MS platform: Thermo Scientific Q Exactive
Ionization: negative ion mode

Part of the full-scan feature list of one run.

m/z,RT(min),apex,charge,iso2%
224.054,12.51,4.6e4,-,-
145.070,12.51,4.5e4,-,-
183.060,12.54,3.0e5,-,-
152.046,12.54,2.0e5,-,-
377.138,12.54,1.8e5,-,-
327.088,12.54,1.6e5,-,-
146.024,12.54,1.2e5,-,-
152.055,12.54,1.1e5,-,-
343.074,12.54,7.0e4,-,-
166.026,12.54,6.1e4,-,-
265.002,12.54,5.1e4,-,-
433.160,12.54,4.7e4,-,-
262.123,12.56,1.3e5,-,-
158.939,12.56,1.1e5,-,-
137.027,12.56,1.0e5,-,-
134.036,12.56,9.3e4,-,-
86.025,12.56,8.7e4,-,-
168.041,12.56,8.3e4,-,-
305.023,12.56,7.9e4,-,-
108.029,12.56,7.9e4,-,-
400.155,12.56,7.6e4,-,-
478.255,12.56,4.7e4,-,-
258.073,12.56,4.6e4,-,-
425.068,12.56,4.2e4,-,-
139.043,12.56,4.0e4,-,-
165.019,12.58,3.4e5,1,-
197.040,12.58,1.8e5,-,-
393.141,12.58,1.4e5,-,-
322.144,12.58,9.0e4,-,-
141.070,12.58,7.2e4,-,-
265.075,12.58,6.1e4,-,-
181.009,12.58,5.8e4,-,-
475.133,12.58,5.6e4,-,-
134.866,12.58,5.1e4,-,-
407.136,12.58,4.9e4,-,-
122.024,12.58,4.1e4,-,-
289.050,12.61,1.3e5,-,-
331.097,12.61,8.4e4,-,-
74.015,12.61,6.7e4,-,-
325.118,12.61,5.0e4,-,-
331.114,12.61,4.2e4,-,-
244.113,12.63,3.6e5,-,-
298.099,12.63,9.4e4,-,-
145.030,12.63,8.8e4,-,-
147.039,12.63,5.2e4,-,-
207.058,12.65,8.8e4,-,-
346.116,12.65,6.8e4,-,-
377.130,12.65,5.5e4,-,-
116.972,12.68,1.6e5,-,-
140.963,12.68,8.1e4,-,-
392.140,12.68,4.9e4,-,-
223.157,12.68,4.0e4,-,-
234.048,12.70,1.7e5,-,-
245.043,12.70,1.4e5,-,-
285.001,12.70,1.3e5,-,-
165.050,12.70,5.5e4,-,-
236.045,12.70,5.1e4,-,-
221.104,12.70,4.0e4,-,-
248.197,12.72,7.1e4,-,-
116.112,12.72,4.5e4,-,-
141.070,12.75,8.6e4,-,-
173.082,12.75,4.1e4,-,-
186.103,12.77,2.6e5,1,-
118.969,12.77,5.1e4,-,-
233.053,12.77,4.9e4,-,-
122.024,12.77,4.1e4,-,-
261.067,12.80,3.0e5,-,-
85.029,12.80,1.1e5,-,-
119.947,12.82,9.1e4,-,-
219.037,12.82,8.4e4,-,-
96.009,12.82,4.0e4,-,-
246.056,12.85,1.0e5,-,-
192.958,12.85,4.2e4,-,-
101.981,12.97,4.8e4,-,-
359.125,13.09,2.4e5,1,-
197.054,13.09,1.2e5,-,-
200.029,13.09,8.2e4,-,-
97.041,13.09,7.9e4,-,-
301.135,13.09,7.0e4,-,-
173.957,13.12,5.5e4,-,-
145.014,13.17,1.7e5,-,-
286.974,13.17,4.2e4,-,-
181.009,13.19,1.6e5,-,-
357.109,13.19,1.5e5,1,-
204.970,13.19,1.4e5,-,-
246.981,13.19,1.4e5,-,-
236.992,13.19,5.0e4,-,-
322.967,13.19,4.6e4,-,-
270.942,13.19,4.3e4,-,-
132.982,13.22,2.0e5,-,-
99.006,13.24,3.3e5,-,-
223.020,13.24,1.8e5,-,-
299.006,13.24,1.7e5,1,-
115.004,13.24,1.4e5,-,-
381.009,13.24,7.3e4,-,-
365.031,13.24,5.0e4,-,-
127.001,13.24,4.5e4,-,-
80.917,13.24,4.3e4,-,-
143.991,13.26,1.8e5,-,-
263.012,13.26,5.0e4,-,-
256.995,13.29,1.5e5,-,-
283.028,13.29,1.1e5,-,-
232.979,13.29,9.7e4,-,-
90.971,13.29,9.3e4,-,-
338.998,13.29,5.8e4,-,-
154.947,13.34,2.6e5,-,-
313.931,13.34,1.2e5,-,-
141.070,13.34,1.0e5,-,-
203.023,13.36,2.1e5,1,-
234.976,13.36,9.1e4,-,-
88.040,13.36,7.2e4,-,-
220.996,13.36,6.7e4,-,-
202.033,13.36,6.1e4,-,-
298.022,13.36,5.6e4,-,-
342.065,13.36,4.4e4,-,-
314.946,13.36,4.3e4,-,-
145.050,13.39,2.5e5,-,-
250.981,13.39,1.1e5,-,-
358.043,13.39,7.3e4,-,-
236.971,13.39,4.4e4,-,-
140.963,13.41,9.0e4,-,-
303.055,13.41,4.9e4,-,-
74.988,13.41,4.7e4,-,-
394.114,13.43,6.8e4,-,-
476.117,13.43,6.7e4,-,-
145.062,13.43,6.6e4,-,-
145.098,13.43,4.3e4,-,-
401.103,13.43,4.0e4,-,-
276.040,13.46,1.9e5,-,-
201.071,13.46,1.6e5,-,-
281.073,13.46,1.4e5,-,-
400.131,13.46,1.4e5,-,-
341.094,13.46,1.2e5,-,-
398.123,13.46,1.1e5,-,-
335.077,13.46,1.0e5,-,-
260.062,13.46,9.8e4,-,-
171.066,13.46,9.0e4,-,-
202.029,13.46,8.9e4,-,-
99.009,13.46,6.3e4,-,-
422.113,13.46,5.3e4,-,-
302.119,13.46,5.2e4,-,-
286.042,13.46,5.1e4,-,-
178.006,13.46,5.0e4,-,-
416.096,13.46,4.8e4,-,-
167.997,13.46,4.1e4,-,-
287.103,13.46,4.1e4,-,-
202.026,13.48,1.8e5,-,-
158.043,13.48,1.1e5,-,-
376.110,13.48,9.9e4,-,-
237.109,13.48,9.3e4,-,-
319.099,13.48,8.9e4,-,-
356.171,13.48,7.6e4,-,-
214.039,13.48,6.8e4,-,-
317.129,13.48,5.0e4,-,-
159.085,13.48,4.7e4,-,-
425.123,13.48,4.5e4,-,-
122.024,13.48,4.4e4,-,-
148.906,13.48,4.2e4,-,-
127.897,13.51,3.0e5,-,-
77.015,13.51,2.3e5,-,-
147.946,13.51,1.8e5,-,-
134.047,13.51,1.6e5,-,-
303.131,13.51,1.4e5,-,-
176.009,13.51,1.4e5,-,-
285.120,13.51,1.3e5,-,-
162.068,13.51,1.2e5,-,-
350.122,13.51,1.2e5,-,-
247.990,13.51,1.2e5,-,-
217.836,13.51,1.1e5,-,-
174.008,13.51,9.8e4,-,-
212.834,13.51,9.1e4,-,-
221.030,13.51,8.8e4,-,-
149.944,13.51,8.3e4,-,-
349.119,13.51,6.1e4,-,-
441.193,13.51,5.4e4,-,-
144.066,13.51,5.3e4,-,-
275.065,13.51,4.8e4,-,-
75.029,13.51,4.7e4,-,-
305.079,13.53,2.6e5,1,-
215.837,13.53,2.3e5,-,-
385.131,13.53,1.7e5,-,-
249.016,13.53,1.5e5,-,-
246.041,13.53,1.5e5,-,-
208.934,13.53,1.4e5,-,-
275.056,13.53,1.1e5,-,-
282.057,13.53,1.1e5,-,-
316.052,13.53,7.6e4,-,-
369.993,13.53,6.2e4,-,-
427.164,13.53,5.7e4,-,-
446.118,13.53,5.1e4,-,-
214.833,13.53,5.1e4,-,-
335.062,13.53,5.0e4,-,-
127.076,13.53,4.4e4,-,-
100.040,13.53,4.1e4,-,-
218.006,13.55,1.9e5,-,-
216.019,13.55,1.7e5,-,-
304.052,13.55,1.3e5,-,-
338.004,13.55,1.2e5,-,-
293.016,13.55,1.2e5,1,-
143.071,13.55,1.1e5,-,-
232.924,13.55,6.9e4,-,-
417.080,13.55,6.6e4,-,-
293.028,13.55,4.6e4,-,-
160.025,13.60,1.5e5,-,-
116.035,13.60,7.6e4,-,-
182.009,13.60,5.9e4,-,-
74.988,13.60,4.4e4,-,-
94.030,13.63,6.0e4,-,-
147.030,13.63,4.6e4,-,-
332.111,13.63,4.5e4,-,-
171.020,13.63,4.3e4,-,-
199.055,13.63,4.3e4,-,-
112.040,13.63,4.1e4,-,-
252.978,13.63,4.0e4,-,-
195.088,13.65,2.7e5,-,-
256.086,13.65,5.7e4,-,-
118.092,13.67,4.1e5,-,-
196.994,13.67,2.9e5,-,-
146.908,13.67,9.9e4,-,-
141.070,13.67,8.3e4,-,-
118.009,13.70,2.5e5,-,-
222.036,13.70,1.2e5,-,-
127.051,13.70,6.9e4,-,-
156.028,13.70,5.6e4,-,-
210.931,13.70,5.4e4,-,-
272.108,13.72,3.5e5,-,-
334.177,13.72,1.8e5,1,-
94.972,13.72,9.5e4,-,-
286.102,13.72,7.6e4,-,-
227.065,13.72,5.9e4,-,-
472.207,13.72,5.7e4,-,-
168.028,13.72,5.6e4,-,-
230.039,13.72,4.6e4,-,-
217.976,13.74,2.5e5,-,-
128.035,13.74,2.2e5,-,-
242.097,13.74,1.5e5,-,-
102.056,13.74,1.3e5,-,-
74.004,13.74,9.8e4,-,-
140.963,13.74,8.5e4,-,-
122.024,13.74,7.1e4,-,-
257.968,13.74,4.5e4,-,-
118.092,13.77,1.8e5,-,-
245.075,13.79,4.2e5,-,-
74.045,13.79,7.4e4,-,-
197.567,13.79,5.0e4,-,-
237.953,13.82,3.9e5,-,-
320.047,13.82,3.2e5,-,-
234.958,13.82,1.3e5,-,-
462.114,13.82,1.3e5,-,-
262.024,13.82,6.4e4,-,-
174.934,13.82,6.1e4,-,-
267.057,13.82,5.2e4,-,-
327.078,13.82,4.2e4,-,-
290.119,13.84,2.3e5,-,-
415.141,13.84,6.5e4,-,-
117.056,13.84,6.5e4,-,-
100.004,13.84,6.1e4,-,-
355.978,13.84,5.6e4,-,-
161.994,13.84,5.2e4,-,-
389.126,13.84,4.6e4,-,-
316.116,13.86,1.1e5,-,-
279.000,13.86,7.7e4,-,-
253.042,13.86,4.3e4,-,-
105.032,13.86,4.2e4,-,-
246.047,13.86,4.0e4,-,-
189.013,13.89,3.7e5,-,-
231.060,13.89,3.6e5,-,-
284.919,13.89,1.3e5,-,-
458.191,13.89,7.6e4,-,-
202.003,13.89,7.1e4,-,-
268.041,13.89,5.1e4,-,-
159.993,13.89,4.6e4,-,-
322.175,13.89,4.3e4,-,-
471.084,13.89,4.3e4,-,-
314.930,13.91,3.7e5,1,-
186.038,13.91,3.4e5,-,-
104.001,13.91,1.8e5,-,-
214.048,13.91,1.1e5,-,-
208.020,13.91,7.8e4,-,-
144.028,13.91,6.8e4,-,-
356.977,13.91,6.5e4,-,-
159.023,13.91,5.8e4,-,-
96.977,13.91,5.2e4,-,-
201.906,13.91,4.1e4,-,-
116.888,13.93,1.5e5,-,-
350.860,13.93,1.0e5,-,-
117.919,13.93,4.1e4,-,-
273.883,13.96,4.4e5,-,-
196.902,13.96,3.2e5,-,-
159.970,13.96,2.8e5,-,-
223.984,13.96,2.5e5,-,-
116.921,13.96,2.2e5,-,-
196.904,13.96,2.1e5,-,-
285.001,13.96,1.8e5,-,-
116.968,13.96,1.7e5,-,-
100.933,13.96,1.6e5,-,-
238.000,13.96,1.4e5,-,-
176.895,13.96,1.2e5,-,-
270.888,13.96,1.1e5,-,-
393.101,13.96,4.8e4,-,-
316.890,13.96,4.2e4,-,-
129.056,13.98,3.9e5,-,-
200.945,13.98,9.8e4,-,-
156.998,13.98,6.8e4,-,-
122.024,13.98,6.3e4,-,-
314.877,14.00,3.6e5,-,-
336.859,14.00,3.3e5,-,-
198.881,14.00,2.1e5,-,-
178.963,14.00,2.0e5,-,-
118.942,14.00,1.9e5,-,-
330.842,14.00,1.8e5,-,-
274.862,14.00,1.2e5,-,-
254.949,14.00,1.0e5,-,-
434.825,14.00,9.7e4,-,-
314.864,14.00,7.6e4,-,-
248.973,14.00,6.9e4,-,-
176.934,14.00,6.6e4,-,-
128.045,14.00,6.2e4,-,-
98.987,14.00,6.1e4,-,-
181.878,14.00,5.1e4,-,-
318.149,14.00,4.8e4,-,-
256.852,14.00,4.4e4,-,-
316.872,14.00,4.4e4,-,-
257.845,14.03,4.4e5,-,-
143.915,14.03,3.3e5,-,-
88.988,14.03,3.3e5,-,-
276.842,14.03,3.0e5,-,-
254.894,14.03,2.6e5,-,-
292.895,14.03,1.7e5,-,-
176.917,14.03,1.7e5,-,-
166.014,14.03,1.4e5,-,-
236.883,14.03,1.4e5,-,-
180.882,14.03,1.2e5,-,-
261.837,14.03,1.1e5,-,-
134.844,14.03,9.4e4,-,-
171.910,14.03,7.1e4,-,-
412.844,14.03,6.8e4,-,-
177.888,14.03,6.6e4,-,-
450.791,14.03,6.4e4,-,-
178.950,14.03,5.9e4,-,-
180.890,14.03,5.9e4,-,-
198.919,14.03,5.7e4,-,-
470.896,14.03,5.6e4,-,-
198.927,14.03,5.0e4,-,-
251.867,14.03,4.7e4,-,-
352.823,14.03,4.7e4,-,-
92.975,14.05,2.5e5,-,-
218.905,14.05,1.4e5,-,-
198.883,14.05,1.3e5,-,-
144.915,14.05,4.8e4,-,-
187.905,14.05,4.3e4,-,-
320.827,14.08,2.8e5,-,-
318.826,14.08,2.1e5,-,-
317.828,14.08,1.7e5,-,-
314.829,14.08,1.4e5,-,-
238.891,14.08,1.3e5,-,-
319.828,14.08,1.1e5,-,-
322.829,14.08,1.1e5,-,-
173.009,14.08,4.8e4,-,-
409.001,14.08,4.5e4,-,-
270.925,14.10,3.7e5,-,-
451.116,14.10,2.5e5,-,-
312.855,14.10,2.0e5,-,-
292.837,14.10,1.9e5,-,-
116.968,14.10,1.7e5,1,-
310.855,14.10,1.5e5,-,-
336.878,14.10,1.4e5,-,-
254.910,14.10,1.4e5,-,-
306.857,14.10,1.2e5,-,-
372.808,14.10,1.1e5,-,-
316.827,14.10,1.1e5,-,-
159.893,14.10,9.8e4,-,-
218.852,14.10,9.2e4,-,-
312.972,14.10,9.1e4,-,-
227.830,14.10,8.5e4,-,-
314.857,14.10,8.0e4,-,-
178.844,14.10,7.2e4,-,-
348.902,14.10,6.0e4,-,-
340.065,14.10,5.3e4,-,-
318.866,14.10,4.4e4,-,-
75.029,14.10,4.4e4,-,-
224.835,14.10,4.4e4,-,-
242.850,14.10,4.2e4,-,-
240.870,14.12,4.2e5,-,-
218.942,14.12,4.0e5,-,-
217.854,14.12,4.0e5,-,-
238.870,14.12,3.1e5,-,-
196.904,14.12,2.9e5,-,-
237.871,14.12,2.6e5,-,-
274.879,14.12,2.6e5,-,-
234.872,14.12,2.3e5,-,-
214.859,14.12,1.9e5,-,-
133.014,14.12,1.6e5,-,-
242.872,14.12,1.6e5,-,-
176.895,14.12,1.6e5,-,-
239.871,14.12,1.5e5,-,-
350.860,14.12,1.4e5,-,-
270.889,14.12,1.2e5,-,-
158.893,14.12,1.1e5,-,-
161.894,14.12,1.1e5,-,-
